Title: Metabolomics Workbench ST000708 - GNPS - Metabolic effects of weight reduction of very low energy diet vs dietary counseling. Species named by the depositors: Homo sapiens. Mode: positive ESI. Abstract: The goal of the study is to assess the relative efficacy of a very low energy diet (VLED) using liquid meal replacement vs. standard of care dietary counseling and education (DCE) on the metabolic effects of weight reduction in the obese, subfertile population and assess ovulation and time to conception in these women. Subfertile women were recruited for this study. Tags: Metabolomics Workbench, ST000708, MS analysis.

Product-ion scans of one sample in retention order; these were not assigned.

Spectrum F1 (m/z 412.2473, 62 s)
83.0875 113
100.1120 883
261.0376 110
359.2802 124
359.2919 158
359.3017 129
377.3069 407
395.2548 135
395.3041 169
412.2517 999

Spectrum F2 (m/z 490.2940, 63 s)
104.1087 83
285.2411 140
431.2159 999
488.7378 46

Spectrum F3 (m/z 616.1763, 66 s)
104.1087 5
317.1812 7
497.1391 6
497.1991 6
498.1511 16
556.0538 7
556.2652 37
556.3411 12
557.1616 108
616.1750 999

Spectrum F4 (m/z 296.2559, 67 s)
149.0229 999
205.0838 126
279.1600 280
296.2555 331

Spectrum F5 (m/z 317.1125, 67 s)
98.9757 97
105.0737 120
196.9481 91
256.9668 493
257.0070 83
281.2631 196
282.2447 393
300.2474 169
300.2646 113
317.1129 999

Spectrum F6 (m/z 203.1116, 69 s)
82.9984 939
101.0086 879
102.0922 512
125.0498 103
143.0194 304
143.0549 999
143.0828 330
185.0895 125
186.1125 126
186.1260 126

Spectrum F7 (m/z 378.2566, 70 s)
100.1115 799
185.1375 97
256.9648 317
257.9659 790
263.1986 173
295.1717 143
318.0165 106
360.3007 90
361.2605 90
378.2588 999

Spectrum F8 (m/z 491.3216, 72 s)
104.1068 14
166.0647 35
184.0746 136
325.2487 13
387.2566 31
391.2870 17
431.2426 15
455.3521 22
473.3574 101
491.3252 999

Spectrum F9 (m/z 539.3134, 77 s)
104.1074 73
319.1944 79
337.2667 30
455.1946 30
502.2513 41
502.3246 89
504.4092 79
509.7721 40
521.4223 85
539.3118 999

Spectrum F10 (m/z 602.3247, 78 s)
104.1082 90
184.0731 117
526.3220 61
542.3179 54
544.3387 999
602.3286 908

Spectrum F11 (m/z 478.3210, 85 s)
263.2350 44
306.2789 87
337.2732 999
460.2805 417

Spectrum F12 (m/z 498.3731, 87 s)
124.9986 49
184.0727 999
185.0759 474
186.0770 370
480.3350 205

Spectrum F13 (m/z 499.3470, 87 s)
124.9982 12
184.0726 165
185.0767 112
186.0754 157
187.0836 30
446.3835 9
479.3355 9
481.3294 44
497.7579 11
499.3445 999

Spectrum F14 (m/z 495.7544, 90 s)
86.0971 42
104.1073 110
124.9997 50
184.0723 999
313.2716 48
478.3265 258

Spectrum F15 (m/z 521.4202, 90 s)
104.1083 171
125.0002 70
184.0715 933
185.0761 236
391.3597 61
462.2580 173
485.3948 96
503.3334 404
503.4069 278
521.4125 999

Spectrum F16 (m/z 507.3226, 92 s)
104.1072 73
184.0712 55
342.1832 50
459.2515 132
462.2811 109
478.3271 157
490.2284 40
496.3196 39
496.3509 125
507.3235 999

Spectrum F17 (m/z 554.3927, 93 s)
184.0717 147
478.3254 65
496.3384 999
554.3918 129

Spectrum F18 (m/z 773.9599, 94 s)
104.1086 169
459.2372 117
459.2528 275
475.2153 117
475.2362 208
496.3422 114
518.3190 675
534.2950 999
611.1621 159
671.1765 294

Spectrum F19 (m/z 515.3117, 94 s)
104.1074 101
162.9483 25
313.2709 45
419.1900 21
431.1846 51
475.2183 22
478.2585 34
478.3288 142
485.7764 52
515.3134 999

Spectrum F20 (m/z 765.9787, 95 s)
459.2479 227
518.3196 999
519.3339 50
765.9822 255

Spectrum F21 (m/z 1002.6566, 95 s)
478.3280 7
496.3395 49
510.3550 13
518.3182 24
754.9883 6
910.5413 9
991.6694 121
992.6722 15
999.4692 8
1002.6571 999

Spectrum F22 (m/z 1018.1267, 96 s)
104.1072 10
184.0739 24
478.3412 10
496.3385 74
497.3420 14
518.3282 9
522.3552 27
770.4681 17
955.5112 18
1018.1321 999

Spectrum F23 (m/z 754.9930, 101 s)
104.1084 82
184.0718 78
459.2468 47
478.3326 73
496.3376 516
497.3509 59
515.3189 43
518.3201 432
522.3519 84
754.9851 999

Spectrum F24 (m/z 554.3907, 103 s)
184.0726 109
478.3253 62
496.3369 999
554.3905 139

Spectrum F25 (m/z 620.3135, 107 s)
104.1070 26
162.9451 9
184.0728 31
321.2088 19
445.2007 22
457.1999 37
501.2261 29
504.2740 59
560.3021 106
620.3214 999

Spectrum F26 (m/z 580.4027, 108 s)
184.0728 122
504.3435 57
522.3549 999
580.4032 229

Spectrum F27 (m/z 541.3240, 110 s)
104.1066 109
321.2093 37
457.2083 61
487.4124 48
504.3406 161
505.4247 108
506.4240 65
511.7899 54
523.4351 142
541.3289 999

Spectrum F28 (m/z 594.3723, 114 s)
104.1087 34
184.0715 165
511.3521 45
535.2766 110
541.4521 25
558.4512 36
559.4758 136
576.4688 100
577.4747 30
594.3683 999

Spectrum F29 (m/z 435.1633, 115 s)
117.0109 86
147.0188 93
165.0313 117
183.0407 195
229.0026 476
334.1668 90
379.1068 75
417.1676 95
417.3268 65
435.1675 999

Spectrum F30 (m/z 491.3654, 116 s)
117.0133 66
165.0300 43
183.0424 122
211.1293 156
229.0026 367
379.1001 87
431.1810 65
435.1704 999
491.3697 949

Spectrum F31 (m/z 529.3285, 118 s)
104.1074 81
162.9464 26
327.2896 30
445.2013 38
470.2746 16
492.2756 22
492.3433 136
499.7921 42
527.6519 21
529.3262 999

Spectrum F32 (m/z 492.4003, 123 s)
251.0481 153
251.2009 967
307.1122 174
363.1697 477
419.2343 257
439.3599 232
457.3635 273
475.2950 579
475.3791 999
492.4002 957

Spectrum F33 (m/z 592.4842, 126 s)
279.2303 123
295.1959 166
340.2538 78
461.3664 141
473.2638 94
532.3334 158
539.4427 182
551.4291 80
557.4548 999
575.4653 685

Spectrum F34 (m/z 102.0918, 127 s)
60.0475 999
60.0831 65
102.0927 643

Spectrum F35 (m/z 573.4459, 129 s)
289.1483 96
439.3654 94
453.1859 999
471.1739 159
513.2079 77
513.2394 77
513.3264 600
543.3448 92
555.4210 77
555.4365 338

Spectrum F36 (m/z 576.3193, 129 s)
88.1128 198
280.2372 19
431.3049 20
456.1600 18
462.3607 25
531.2672 21
540.4512 17
540.4724 16
558.4585 86
576.3207 999

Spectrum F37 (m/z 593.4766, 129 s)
279.2290 30
296.1942 25
403.3502 31
540.4526 31
552.4423 37
557.4530 85
558.4513 119
575.4608 198
576.4681 130
593.4714 999

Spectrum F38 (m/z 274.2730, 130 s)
131.0876 104
145.0965 109
173.1262 680
215.1383 488
222.9295 136
227.2068 228
257.1531 437
257.2221 194
257.2629 243
274.2709 999

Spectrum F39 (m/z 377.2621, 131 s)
147.0206 37
256.9626 149
295.1921 542
317.1862 32
321.0519 28
336.2165 53
336.2418 47
377.2616 999

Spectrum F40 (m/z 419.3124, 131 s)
149.0219 260
275.1639 137
293.1690 151
299.1889 999
336.1569 81
359.2148 188
359.2702 147
383.2955 108
401.2923 44
419.3177 919

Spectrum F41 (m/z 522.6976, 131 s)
104.1102 201
184.0694 999
406.3694 397
468.3751 213
486.4082 390
487.4220 347
504.3399 88
504.4191 530
505.3944 133
505.4277 177

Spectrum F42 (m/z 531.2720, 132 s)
119.0841 373
133.0635 81
263.1286 63
289.1481 165
307.1321 57
342.3067 176
411.1861 70
471.2845 113
472.2937 785
531.2719 999

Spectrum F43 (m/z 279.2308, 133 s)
98.9758 558
149.0228 999
158.9964 241
159.0327 404
173.0529 72
201.0449 421
205.0849 146
219.0562 95
219.0902 116
279.2279 489

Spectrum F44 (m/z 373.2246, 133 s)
246.2310 326
264.2376 529
295.1918 999
313.2018 155
315.1613 200
338.2744 464
338.2971 177
355.2056 412
356.1291 283
356.2948 197

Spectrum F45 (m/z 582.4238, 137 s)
184.0728 129
506.3600 64
524.3688 999
582.4207 160

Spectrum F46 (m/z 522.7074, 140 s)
86.0977 103
104.1061 265
124.9989 83
149.1319 45
184.0718 999
504.3472 167
505.4318 750

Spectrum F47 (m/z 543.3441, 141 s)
104.1069 100
240.0997 17
341.3021 43
447.2171 26
447.2855 18
459.2206 37
506.2899 32
506.3622 145
513.8060 56
543.3438 999

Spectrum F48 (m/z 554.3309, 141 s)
104.1073 191
203.0060 72
321.0210 68
321.2027 102
377.0856 195
494.1737 440
496.3415 112
537.1998 394
552.5701 118
554.3351 999

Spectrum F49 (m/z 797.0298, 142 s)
104.1073 63
184.0714 31
487.2581 45
487.2824 121
506.3618 104
524.3689 462
525.3804 61
544.6112 34
546.3529 461
797.0316 999

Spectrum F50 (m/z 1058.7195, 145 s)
506.3577 6
524.3697 37
538.3862 7
546.3488 17
797.0340 7
1047.7336 112
1048.7421 9
1055.3314 10
1058.7168 999

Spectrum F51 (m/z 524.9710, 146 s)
104.1075 220
105.1102 55
124.9994 61
184.0727 999
185.0756 261
342.3088 56
506.3600 75
507.3633 575

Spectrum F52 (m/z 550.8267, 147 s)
104.1078 111
184.0724 174
444.1816 29
462.1880 32
506.3595 460
507.3650 51
521.2698 182
532.3766 28
533.3735 38
550.8315 999

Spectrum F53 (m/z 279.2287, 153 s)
98.9755 769
149.0220 999
158.9952 369
159.0319 565
173.0517 65
201.0455 557
205.0838 111
219.0536 144
219.0918 143
279.2299 430

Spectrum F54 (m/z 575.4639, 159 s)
279.2303 25
389.3392 51
403.3557 56
461.3672 23
475.3776 44
521.4289 47
539.4462 150
557.4538 417
557.4934 26
575.4648 999

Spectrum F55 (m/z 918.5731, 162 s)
525.1805 44
581.2416 268
637.3055 999
918.5726 839

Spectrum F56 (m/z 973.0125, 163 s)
581.2418 169
582.2432 66
637.3003 999
638.3067 508
654.3300 237
655.3337 142

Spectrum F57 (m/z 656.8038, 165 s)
59.0636 211
581.2258 115
581.2515 144
583.2373 432
584.2540 317
637.2897 150
637.3394 150
638.2896 251
639.3030 999
640.2987 412

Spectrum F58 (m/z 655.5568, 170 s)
59.0629 67
444.3442 43
526.1789 73
582.2426 350
638.3044 999
655.5604 620

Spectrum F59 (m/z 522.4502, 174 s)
184.0712 405
339.2566 251
451.3852 169
469.3884 265
469.4054 190
469.4216 206
487.4128 821
505.4137 859
505.4443 392
522.4476 999

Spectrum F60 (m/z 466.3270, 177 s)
223.0542 31
294.3134 314
312.3302 214
431.0919 36
431.3400 54
448.3075 65
448.3317 36
449.0924 55
449.3647 29
466.3233 999

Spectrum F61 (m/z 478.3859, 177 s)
88.1140 999
117.0848 116
371.1099 194
478.3832 850

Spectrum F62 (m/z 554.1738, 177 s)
207.0331 93
223.0638 238
266.9966 158
281.0498 190
297.0803 43
355.0672 698
371.1001 999
519.1375 62
537.1464 94
554.1776 266

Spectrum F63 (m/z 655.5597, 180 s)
59.0619 90
373.1638 41
582.2457 230
582.2819 78
595.3438 86
619.4264 35
637.2986 43
638.3116 674
638.3556 32
655.5533 999

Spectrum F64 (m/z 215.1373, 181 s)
69.9635 112
89.0352 98
113.9505 999
131.0828 205
131.9608 122
154.9759 786
173.1275 500
174.0113 110
198.1355 128
215.1375 267

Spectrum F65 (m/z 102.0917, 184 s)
60.0471 999
60.0835 110
102.0927 554

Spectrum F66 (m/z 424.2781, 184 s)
323.2237 999
364.2535 67
383.2411 152

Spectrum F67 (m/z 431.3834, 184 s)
95.0845 19
165.0869 245
166.0927 54
173.1255 17
244.1930 46
396.3443 39
413.3261 40
413.3568 91
414.2980 53
431.3833 999

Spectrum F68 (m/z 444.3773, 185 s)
59.0626 288
185.1150 110
309.2043 64
310.2135 215
323.2224 373
324.2285 999
381.3752 67
384.2534 246
427.3880 76
444.3838 739

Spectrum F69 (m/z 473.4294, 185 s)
88.0715 107
88.1134 999
189.1294 104
413.2386 77
413.2595 154
420.3994 584

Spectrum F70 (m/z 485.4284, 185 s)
100.1112 108
323.2224 631
324.2284 999
324.2577 133
365.2978 82
383.2405 135
384.2427 260
384.2714 84
425.2703 118
485.4226 425

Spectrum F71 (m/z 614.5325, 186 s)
171.0993 64
245.2258 145
263.2364 295
281.2473 999
299.2540 297
317.2677 726
561.4908 452
579.5017 899
597.5119 644
614.5267 429

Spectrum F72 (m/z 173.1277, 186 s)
69.9621 354
86.0646 112
89.0359 589
89.0438 76
112.9672 171
113.9505 999
113.9723 129
131.0800 682
131.0960 92
154.9773 620

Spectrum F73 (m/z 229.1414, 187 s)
100.0743 154
101.0602 103
111.0425 162
127.0910 174
142.0884 245
170.0721 201
176.1467 102
187.1060 281
187.1442 772
229.1387 999

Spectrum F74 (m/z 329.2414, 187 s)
80.9766 11
98.9838 257
174.9930 156
176.9832 51
250.9910 32
251.0055 25
252.9956 147
312.1468 15
312.3067 24
329.2422 999

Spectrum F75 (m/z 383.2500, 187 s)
323.2241 999
383.2554 409

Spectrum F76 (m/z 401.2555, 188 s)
312.2814 385
323.2206 999
340.9669 107
341.0896 643
343.1950 54
366.3134 445
383.2488 114

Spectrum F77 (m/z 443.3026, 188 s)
309.2097 275
323.2253 999
341.2390 45
383.2507 211

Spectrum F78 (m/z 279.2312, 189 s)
98.9758 727
149.0211 999
158.9950 358
159.0309 393
173.0485 67
201.0447 554
205.0818 118
219.0520 161
219.0889 146
279.2297 161

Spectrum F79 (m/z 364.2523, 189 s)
57.0716 47
81.0745 41
253.2530 45
254.2512 55
255.2587 111
323.2256 672
327.2855 61
329.2927 999
347.3033 563
364.2491 74

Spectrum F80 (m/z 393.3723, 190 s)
57.0744 98
133.0998 164
149.0233 645
150.0231 389
151.0253 266
249.2202 122
280.1465 87
341.2667 203
352.3094 999
376.2550 439

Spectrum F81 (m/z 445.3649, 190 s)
165.0857 47
307.2415 65
311.2240 70
323.2148 47
324.2208 90
325.2302 418
341.0198 59
384.2613 62
385.2514 135
445.3626 999

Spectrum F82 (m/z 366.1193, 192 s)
84.0843 330
88.1159 415
222.1225 460
223.1032 999
279.0887 765
282.1390 346
282.1848 363
324.1620 278
325.2370 362
329.2974 336

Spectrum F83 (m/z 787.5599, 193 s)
309.2097 191
383.2446 80
401.2515 47
443.2672 723
635.4963 69
653.4998 66
727.5372 285
787.5585 999

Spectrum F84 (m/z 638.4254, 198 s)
59.0636 89
354.1928 48
575.4064 55
578.1954 44
578.3196 44
582.2401 42
582.2798 102
603.4020 47
621.4962 54
638.4222 999

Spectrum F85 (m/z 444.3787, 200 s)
59.0631 367
97.1101 38
185.1185 57
309.2121 34
315.2025 35
323.2298 47
324.2212 82
427.2978 60
427.3237 27
444.3764 999

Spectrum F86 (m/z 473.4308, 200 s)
88.1129 925
301.1378 54
353.2360 46
413.2584 265
413.2819 49
473.4294 999

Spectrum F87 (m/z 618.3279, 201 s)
100.1159 23
337.2148 32
337.2394 43
498.2155 52
513.3854 26
525.6181 40
558.1772 68
577.3568 56
601.3412 28
618.3271 999

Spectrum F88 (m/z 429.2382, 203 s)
147.0620 41
165.0901 75
207.0296 29
286.1131 43
324.9901 80
341.0165 303
368.9015 27
369.0428 38
383.3250 128
429.2399 999

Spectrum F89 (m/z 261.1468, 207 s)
98.9753 999
99.9790 276
140.0006 236
141.0049 162
158.9964 184
159.0314 324
159.9957 126
160.0344 220
201.0600 150
244.1458 79

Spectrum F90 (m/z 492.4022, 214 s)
102.1281 999
149.0229 46
251.0412 66
307.1083 97
363.1704 207
419.2363 131
475.2971 296
492.4022 545

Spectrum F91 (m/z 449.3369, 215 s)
59.0626 484
279.2331 42
343.0139 70
366.1761 24
366.2062 36
389.0024 24
431.0846 115
432.3264 22
449.3374 999

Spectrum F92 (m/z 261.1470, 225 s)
98.9748 999
99.9781 281
140.0038 231
141.0038 154
141.0386 172
159.0325 216
159.0728 114
160.0023 158
160.0359 337
226.1647 138

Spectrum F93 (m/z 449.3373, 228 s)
59.0629 582
431.3571 96
449.3376 999

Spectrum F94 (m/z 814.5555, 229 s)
184.0721 132
778.5188 8
778.5380 28
796.5414 162
814.5535 999

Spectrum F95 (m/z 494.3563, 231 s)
102.1284 43
103.1313 20
322.3433 233
340.3565 114
374.2697 48
420.3093 42
434.2990 111
476.3540 102
477.3533 30
494.3595 999

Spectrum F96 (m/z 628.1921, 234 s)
223.0626 226
266.9982 197
281.0503 185
341.0167 171
355.0690 886
371.1006 999
429.0883 154
445.1203 276
593.1574 83
628.1931 714

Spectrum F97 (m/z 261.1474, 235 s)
98.9760 999
99.9796 366
140.0013 465
141.0032 387
159.0331 448
160.0360 169
201.0317 210
201.0668 126
220.0479 132
243.1082 185

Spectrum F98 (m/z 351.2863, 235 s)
84.0789 21
109.0963 12
165.0363 29
195.1133 24
209.1633 33
209.1878 16
268.1215 83
268.1684 46
309.1927 100
351.2849 999

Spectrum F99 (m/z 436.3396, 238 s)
149.0223 442
167.0343 103
279.1526 43
279.1863 38
353.1854 37
391.2811 601
418.3755 66
419.3183 107
419.3479 51
436.3421 999

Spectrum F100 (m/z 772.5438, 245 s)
184.0717 190
712.3698 51
754.5350 671
772.5473 999
